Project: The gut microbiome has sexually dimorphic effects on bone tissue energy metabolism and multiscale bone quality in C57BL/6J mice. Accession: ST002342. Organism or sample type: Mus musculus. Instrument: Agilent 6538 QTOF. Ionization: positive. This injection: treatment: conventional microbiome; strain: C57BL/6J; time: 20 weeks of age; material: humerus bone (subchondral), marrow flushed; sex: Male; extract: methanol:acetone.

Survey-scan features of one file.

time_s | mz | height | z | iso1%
11 | 294.932 | 1.3e4 | - | -
13 | 162.123 | 9.4e3 | - | -
14 | 108.077 | 8.9e3 | - | -
14 | 162.996 | 8.9e3 | - | -
14 | 137.110 | 8.1e3 | - | -
14 | 148.110 | 7.4e3 | 1 | 18
16 | 150.123 | 1.9e4 | - | -
17 | 162.992 | 9.5e3 | - | -
17 | 132.984 | 8.2e3 | - | -
17 | 212.140 | 8.1e3 | 1 | 14
20 | 158.959 | 1.9e4 | - | -
24 | 135.001 | 8.9e3 | - | -
29 | 184.977 | 7.2e3 | - | -
51 | 553.251 | 2.3e4 | - | -
51 | 682.358 | 2.2e4 | 1 | 46
51 | 660.282 | 1.5e4 | - | -
51 | 576.326 | 1.2e4 | - | -
51 | 710.384 | 1.2e4 | - | -
51 | 453.312 | 1.2e4 | - | -
51 | 425.281 | 7.9e3 | - | -
52 | 343.216 | 2.3e4 | - | -
52 | 419.179 | 1.9e4 | - | -
54 | 521.299 | 8.3e4 | - | -
54 | 433.251 | 1.6e4 | - | -
55 | 637.383 | 1.2e4 | - | -
59 | 560.407 | 2.1e6 | 1 | 32
59 | 537.333 | 2.0e6 | 1 | 29
59 | 460.262 | 1.2e6 | 1 | 27
59 | 516.380 | 1.1e6 | 1 | 31
59 | 605.438 | 7.8e5 | 1 | 22
59 | 472.353 | 5.1e5 | 1 | 32
59 | 595.374 | 1.1e5 | - | -
59 | 428.328 | 1.1e5 | - | -
59 | 618.446 | 9.4e4 | - | -
59 | 662.473 | 8.8e4 | - | -
60 | 625.385 | 3.1e6 | 1 | 33
60 | 581.354 | 2.5e6 | 1 | 33
60 | 648.459 | 1.5e6 | 1 | 36
60 | 620.428 | 1.3e6 | 1 | 35
60 | 493.306 | 1.2e6 | 1 | 28
